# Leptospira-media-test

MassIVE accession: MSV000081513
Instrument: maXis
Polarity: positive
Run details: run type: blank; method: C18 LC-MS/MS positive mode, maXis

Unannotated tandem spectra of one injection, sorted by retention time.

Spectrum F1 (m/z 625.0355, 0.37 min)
622.029	100
623.032	19
540.008	10
477.991	4

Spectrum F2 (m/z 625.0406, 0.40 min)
622.029	100
623.032	20
540.007	10
477.991	4

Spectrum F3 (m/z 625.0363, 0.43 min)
622.029	100
623.031	19
540.007	10
477.990	4

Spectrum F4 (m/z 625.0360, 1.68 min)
622.029	100
623.032	19
540.007	10

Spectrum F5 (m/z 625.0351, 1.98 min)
622.029	100
623.032	19
540.007	10

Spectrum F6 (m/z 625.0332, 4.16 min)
622.029	100
623.032	19
540.006	11
477.990	4

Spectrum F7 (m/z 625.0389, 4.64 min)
622.029	100
623.031	19
540.007	11
477.991	4

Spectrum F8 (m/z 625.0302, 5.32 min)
622.029	100
623.032	18
540.007	11

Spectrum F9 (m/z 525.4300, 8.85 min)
525.427	100
507.417	71
508.421	34
522.600	24
509.395	21
523.598	13
271.130	11
510.402	10
439.320	6
440.325	4
155.020	3

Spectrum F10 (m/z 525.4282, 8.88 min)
525.428	100
507.419	78
508.424	35
509.404	29
522.603	25
523.604	17
271.132	15
439.318	8
510.397	5
272.134	5

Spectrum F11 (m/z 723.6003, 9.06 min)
723.601	100
723.903	1

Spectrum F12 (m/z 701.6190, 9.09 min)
384.328	100
401.354	46
665.598	27
385.332	25
666.596	15
402.356	13
355.304	7

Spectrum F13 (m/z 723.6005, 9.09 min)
723.602	100

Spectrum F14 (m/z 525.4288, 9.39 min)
525.428	100
507.418	83
508.420	37
522.597	35
523.607	23
509.402	22
271.129	14
510.397	7
439.319	7
523.534	4
171.011	4

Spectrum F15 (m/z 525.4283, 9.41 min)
525.427	100
507.419	78
522.599	48
508.419	41
509.414	26
523.600	26
271.129	16
439.322	13
510.401	12
440.319	6
171.014	5
511.400	5
69.041	4

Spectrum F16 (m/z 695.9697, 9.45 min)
591.374	100
87.043	97
675.450	95
675.950	75
533.327	61
384.319	53
475.280	51

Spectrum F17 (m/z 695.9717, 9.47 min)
87.041	100
203.127	80
675.949	79
675.443	76
533.328	56
693.623	47

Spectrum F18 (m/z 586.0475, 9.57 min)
558.018	100
586.052	39
475.994	15
559.020	12
455.986	11

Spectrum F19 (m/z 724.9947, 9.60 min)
87.042	100
157.121	84
203.129	64
704.960	57
117.090	55
705.482	45
591.370	42

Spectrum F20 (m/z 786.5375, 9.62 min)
786.535	100
184.074	96
605.553	13
117.091	12
679.457	12
563.369	10
175.133	8
505.336	6
389.253	5
737.498	5

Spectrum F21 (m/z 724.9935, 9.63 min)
87.041	100
200.123	60
533.330	55
591.372	45
417.254	36
117.085	32
649.417	30

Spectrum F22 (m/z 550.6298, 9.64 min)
550.630	100
282.284	5
494.012	5
296.261	5

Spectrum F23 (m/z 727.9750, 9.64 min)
727.970	100
475.286	15
417.246	15
87.043	11
704.966	9
704.474	9
707.453	9
203.130	8
725.583	8
705.462	8
591.379	7
592.372	7

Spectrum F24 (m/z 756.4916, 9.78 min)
756.492	100
533.330	11
87.042	9
649.411	7
417.247	7
475.289	6
591.375	5
733.478	4
476.301	4
200.121	4
203.128	4
534.341	4

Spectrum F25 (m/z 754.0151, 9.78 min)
417.246	100
475.287	99
87.041	85
533.330	76
200.120	58
649.408	58
591.369	47
117.088	46
229.143	38
733.500	35
99.076	35

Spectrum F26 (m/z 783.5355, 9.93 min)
417.246	100
184.072	78
707.451	64
87.043	54
765.489	51
649.409	48
117.090	47
591.375	44
475.289	44
175.135	39
200.125	38
533.333	37
233.180	28
261.164	28
359.206	26

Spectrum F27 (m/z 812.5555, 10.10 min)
475.294	100
591.367	88
200.120	63
765.487	62
184.073	56
533.319	53
417.248	50
359.205	46
792.028	39
87.041	37
812.560	33
117.090	32

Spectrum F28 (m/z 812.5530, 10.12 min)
87.042	100
591.370	97
417.249	85
533.333	76
475.287	70
157.124	68
649.404	64
765.505	57
184.075	57
200.125	55
99.078	52
115.076	51
117.089	42
261.168	42
175.132	41
708.458	41
108.087	34
707.458	34
235.162	34
812.559	33

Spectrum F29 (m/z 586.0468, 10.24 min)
558.017	100
586.050	36
559.016	16
475.995	8
455.989	8
177.127	7
393.967	5

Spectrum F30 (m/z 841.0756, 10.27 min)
87.042	100
591.372	83
417.247	74
475.297	73
649.410	72
533.330	64
157.120	56
117.088	53
824.544	50
175.133	49
823.530	47
765.488	46
707.456	46
200.124	43
766.503	43
650.420	39
592.374	38
261.173	35
841.071	34
756.494	29
233.174	29

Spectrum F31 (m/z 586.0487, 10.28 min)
558.016	100
586.049	31
455.989	14
475.994	12
559.025	7
331.958	6
476.992	5

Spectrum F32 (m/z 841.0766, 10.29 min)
475.291	100
649.415	81
200.124	80
157.122	73
87.041	68
765.488	67
707.456	63
117.088	58
417.249	52
592.382	46
175.131	45
206.145	43
115.072	42
359.208	38
591.384	36
823.538	35
203.129	34
476.293	33
99.079	30

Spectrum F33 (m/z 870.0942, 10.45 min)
87.043	100
117.089	68
591.374	54
175.135	50
707.453	45
417.248	45
475.291	44
649.415	44
157.119	38
533.335	35
765.494	33
115.074	33
229.145	33
823.542	32
870.102	30
200.122	30
258.162	30
418.251	29
708.455	28
108.084	26
233.177	26
592.381	25
476.290	23
824.510	22
203.123	22
215.164	21
261.169	21

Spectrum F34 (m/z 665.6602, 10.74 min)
647.645	100
381.388	63
383.401	57
648.645	37
384.407	24
382.388	19
366.375	15
171.014	15
100.112	13
464.111	12
391.309	12
386.343	11
364.362	10
466.117	9
153.002	9
649.650	8
392.309	6
551.339	6
663.457	6
367.379	5
558.010	5
607.388	5
665.664	5
495.270	5

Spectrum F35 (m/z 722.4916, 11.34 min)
551.331	100
607.393	90
685.434	65
495.269	63
663.453	53
552.332	37
664.457	36
608.398	34
496.275	26
686.438	17
439.207	15
665.453	10
553.328	7
609.409	6
686.384	4

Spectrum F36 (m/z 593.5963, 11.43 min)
310.313	100
327.340	42
311.314	27
309.327	19
593.601	13
328.341	9
338.342	6
115.960	5

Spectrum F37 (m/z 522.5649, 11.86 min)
522.561	100
133.972	4
284.298	4
